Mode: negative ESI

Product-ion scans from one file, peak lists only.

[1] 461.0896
#mz,RelativeIntensity
169.015,999
457.078,681
125.025,103
305.067,102
170.018,64
169.050,56
161.025,27
287.057,26
331.047,26
455.064,23
269.046,22

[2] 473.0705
#mz,RelativeIntensity
455.064,999
167.036,427
179.035,399
453.047,207
162.029,196
227.037,167
177.020,150
243.066,146
371.033,130
243.033,106
315.009,106
327.046,99
372.966,84
166.023,83
259.059,77
340.981,75
357.978,66
286.039,61
311.024,60
191.068,58
273.037,57
215.037,50
218.057,38
397.059,37
342.998,35

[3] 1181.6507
#mz,RelativeIntensity
169.015,999
457.079,535
125.025,124
305.068,105
915.165,85
170.018,49
169.051,47
511.000,31
968.079,31
161.025,30
287.058,28
455.063,27
331.047,23
269.047,22
193.016,21

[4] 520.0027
#mz,RelativeIntensity
169.014,999
457.077,466
125.025,131
305.067,104
170.019,69
169.050,41
510.997,39
331.046,33
479.059,31
161.025,30
193.014,26
455.063,24
287.058,23
269.046,23

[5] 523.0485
#mz,RelativeIntensity
169.014,999
457.077,463
125.025,131
305.067,101
170.019,69
510.997,39
161.025,30
479.059,28
331.046,27
193.014,26
287.058,23

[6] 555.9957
#mz,RelativeIntensity
169.014,999
457.077,466
125.025,131
305.067,104
170.019,69
169.050,41
510.997,39
331.046,33
479.059,31
161.025,30
193.014,26
455.063,24
287.058,23
269.046,23

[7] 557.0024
#mz,RelativeIntensity
169.014,999
457.077,466
125.025,131
305.067,104
170.019,69
169.050,41
510.997,39
331.046,33
479.059,31
161.025,30
193.014,26
455.063,24
287.058,23
269.046,23

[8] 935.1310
#mz,RelativeIntensity
169.014,999
457.077,466
125.025,131
305.067,104
170.019,69
915.161,63
510.997,43
169.050,41
331.046,33
479.059,31
161.025,30
193.014,26
287.058,25
269.046,25
455.063,24

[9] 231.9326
#mz,RelativeIntensity
169.015,999
125.027,139
161.022,47

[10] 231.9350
#mz,RelativeIntensity
169.014,999
206.974,648
125.026,475
190.927,282

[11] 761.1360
#mz,RelativeIntensity
206.975,999
190.931,386

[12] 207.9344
#mz,RelativeIntensity
169.013,999
190.929,892

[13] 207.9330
#mz,RelativeIntensity
190.928,999

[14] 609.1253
#mz,RelativeIntensity
206.974,999
169.019,478
305.069,342
190.930,311

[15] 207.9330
#mz,RelativeIntensity
169.011,999

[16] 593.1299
#mz,RelativeIntensity
206.972,999
134.864,402
180.901,345

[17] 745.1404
#mz,RelativeIntensity
206.974,999

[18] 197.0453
#mz,RelativeIntensity
169.016,999
190.930,453

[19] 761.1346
#mz,RelativeIntensity
169.015,999
206.973,943
190.930,271

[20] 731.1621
#mz,RelativeIntensity
190.930,999

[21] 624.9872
#mz,RelativeIntensity
493.054,999
496.041,226
356.971,141
577.987,109
358.988,91

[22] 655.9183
#mz,RelativeIntensity
125.025,999
479.061,334
510.996,290
161.025,270
269.046,138
493.054,132
527.042,122
179.036,105
165.020,100
126.028,99
219.068,86
495.046,85
309.037,76
167.035,76
518.995,74
509.991,64
171.020,63
166.998,60
356.977,51
137.025,49
221.047,44
332.050,42
177.054,38
227.034,35
124.017,34
319.047,33
520.996,30
201.055,28
382.019,24

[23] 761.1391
#mz,RelativeIntensity
495.046,999
309.037,898
518.995,869
509.991,756
513.003,538
356.977,414
124.017,406
494.053,358
127.028,246
341.022,192
577.986,110

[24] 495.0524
#mz,RelativeIntensity
169.014,999
457.078,399
125.025,125
305.067,91
170.018,64
169.050,45
479.059,36
161.025,30
193.014,25
331.046,24
493.056,23

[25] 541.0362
#mz,RelativeIntensity
169.014,999
457.078,399
125.025,125
169.050,109
305.067,91
170.018,64
510.997,37
479.059,36
161.025,30
193.014,25
331.046,24
493.056,23

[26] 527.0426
#mz,RelativeIntensity
169.014,999
457.077,516
125.024,128
305.066,87
170.018,70
169.050,52
479.059,33
331.046,26
510.996,26
161.024,25
287.057,25
193.015,25

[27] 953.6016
#mz,RelativeIntensity
170.018,999
479.059,535
510.996,414
161.024,407
193.015,400
939.122,298
165.021,140
219.069,137
527.042,126
126.027,110
167.036,104
309.039,91
288.059,90
221.045,77
227.035,75
520.985,73
495.041,60
453.045,57
177.057,57
356.970,54
205.015,49
261.074,48
270.051,47
139.040,47
225.053,43
201.061,42
177.018,41
229.014,40
243.060,39
245.044,39
164.010,38
680.016,37
204.043,37
307.069,36
357.973,36
151.042,35

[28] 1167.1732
#mz,RelativeIntensity
169.014,999
457.078,671
169.050,124
125.025,113
305.068,86
915.161,80
968.073,35
161.025,30
479.060,28
331.046,26
939.118,25
193.015,23
455.062,23
510.996,23
287.056,21

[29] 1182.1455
#mz,RelativeIntensity
169.014,999
457.078,597
125.025,103
305.068,77
915.161,71
968.073,31
161.025,27
479.060,25
331.046,24
939.118,21
193.015,21
455.062,20
510.996,20

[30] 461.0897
#mz,RelativeIntensity
169.014,999
457.078,671
125.025,113
305.068,86
170.018,66
169.050,58
161.025,30
331.046,27
193.015,23
455.062,23
287.056,21

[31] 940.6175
#mz,RelativeIntensity
169.014,999
457.078,671
125.025,113
305.068,86
915.161,80
170.018,66
169.050,58
161.025,30
479.060,28
331.046,27
193.015,23
455.062,23
510.996,23
287.056,23

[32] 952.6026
#mz,RelativeIntensity
169.014,999
125.025,113
305.068,74
169.050,58
170.018,57
161.025,30
939.118,25
193.015,23
331.046,22
510.996,22
287.056,21

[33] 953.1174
#mz,RelativeIntensity
169.014,999
457.078,597
125.025,103
305.068,77
915.161,71
161.025,27
479.060,25
331.046,24
939.118,22
193.015,21
455.062,20
510.996,20

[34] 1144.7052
#mz,RelativeIntensity
169.014,999
457.078,644
125.025,103
915.162,80
305.067,71
968.073,27
331.046,23
479.060,22
161.024,22
455.062,21

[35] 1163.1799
#mz,RelativeIntensity
169.014,999
457.078,724
169.050,124
125.025,116
915.162,90
305.067,80
968.073,30
331.046,26
479.060,25
161.024,24
455.062,24
287.056,23

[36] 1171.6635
#mz,RelativeIntensity
169.014,999
457.078,644
125.025,103
915.162,80
305.067,71
968.073,27
331.046,23
479.060,22
161.024,22
455.062,21

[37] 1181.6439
#mz,RelativeIntensity
169.014,999
457.078,724
169.050,124
125.025,116
915.162,89
305.067,80
968.073,30
331.046,26
479.060,25
161.024,24
455.062,24
287.056,22

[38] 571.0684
#mz,RelativeIntensity
169.014,999
125.025,125
305.067,91
170.018,64
510.997,36
479.059,36
161.025,27
493.056,23
193.014,22
331.046,20

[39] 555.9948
#mz,RelativeIntensity
169.014,999
457.078,724
125.025,114
305.067,80
170.018,66
169.050,58
479.060,25
161.024,24
331.046,24
455.062,24
287.056,22

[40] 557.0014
#mz,RelativeIntensity
169.014,999
457.078,724
125.025,114
305.067,80
170.018,66
169.050,58
331.046,26
479.060,25
161.024,24
455.062,24
287.056,22
